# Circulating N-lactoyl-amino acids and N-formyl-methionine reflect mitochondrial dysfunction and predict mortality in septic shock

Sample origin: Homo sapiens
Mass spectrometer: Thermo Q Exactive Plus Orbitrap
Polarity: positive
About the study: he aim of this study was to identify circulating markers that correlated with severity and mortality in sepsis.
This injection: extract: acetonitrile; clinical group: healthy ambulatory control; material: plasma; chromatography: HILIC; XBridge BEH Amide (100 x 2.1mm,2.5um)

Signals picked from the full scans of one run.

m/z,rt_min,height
124.087,1.40,1.1e8
99.055,1.40,5.7e6
83.060,1.40,2.3e6
88.076,1.43,3.1e6
372.159,1.45,4.2e7
163.133,1.45,3.1e7
362.117,1.45,8.2e6
180.159,1.45,3.7e6
286.144,1.45,1.6e6
302.139,1.45,1.3e6
325.107,1.45,1.2e6
346.122,1.46,9.5e7
198.058,1.46,1.5e7
151.099,1.46,1.5e6
585.270,1.46,1.2e6
832.584,1.48,5.1e6
792.589,1.48,4.8e6
830.568,1.48,2.2e6
818.605,1.48,1.9e6
790.574,1.48,1.8e6
149.117,1.48,1.7e6
378.111,1.48,1.4e6
806.569,1.50,5.2e7
808.583,1.50,4.0e7
834.599,1.50,1.3e7
794.604,1.50,9.2e6
766.574,1.50,8.6e6
89.617,1.50,2.8e6
804.553,1.50,2.0e6
89.841,1.50,1.7e6
820.620,1.50,1.3e6
89.728,1.50,1.3e6
782.569,1.52,1.5e8
810.600,1.52,5.6e7
780.553,1.52,1.8e7
768.589,1.52,8.9e6
86.950,1.52,8.6e6
87.062,1.52,4.0e6
796.584,1.52,3.0e6
90.065,1.52,2.8e6
87.286,1.52,1.5e6
90.176,1.52,1.4e6
86.949,1.52,1.3e6
750.543,1.52,1.2e6
784.583,1.54,6.9e7
87.174,1.54,3.2e6
742.574,1.54,3.2e6
754.538,1.54,2.1e6
768.553,1.54,1.7e6
758.570,1.56,2.4e8
786.600,1.56,8.2e7
84.284,1.56,1.5e7
756.553,1.56,1.2e7
84.395,1.56,6.5e6
730.538,1.56,5.7e6
772.584,1.56,4.9e6
87.398,1.56,4.5e6
744.589,1.56,2.7e6
211.144,1.56,1.3e6
732.553,1.58,6.8e6
744.553,1.58,3.5e6
734.568,1.58,3.1e6
84.507,1.58,2.5e6
84.283,1.58,2.2e6
706.537,1.58,2.1e6
87.510,1.58,1.9e6
746.567,1.58,1.6e6
84.619,1.58,1.3e6
195.088,1.60,2.3e7
406.164,1.60,2.2e6
298.347,1.60,1.2e6
703.574,1.62,2.1e7
403.361,1.62,1.8e7
701.559,1.62,1.5e7
362.117,1.62,1.0e7
675.543,1.62,7.2e6
729.590,1.62,5.3e6
214.089,1.62,5.1e6
426.357,1.62,4.9e6
811.665,1.62,2.6e6
689.559,1.62,2.0e6
785.650,1.62,1.9e6
757.621,1.62,1.3e6
151.099,1.62,1.2e6
813.680,1.62,1.2e6
381.367,1.64,2.2e7
568.339,1.68,7.3e6
480.345,1.68,6.2e6
370.295,1.68,2.6e6
570.356,1.68,2.0e6
583.255,1.68,2.0e6
299.139,1.68,1.8e6
524.371,1.70,1.6e8
522.355,1.70,9.2e7
544.339,1.70,5.6e7
546.356,1.70,1.5e7
184.073,1.70,3.0e6
368.279,1.70,1.9e6
510.355,1.72,9.0e6
542.323,1.72,5.1e6
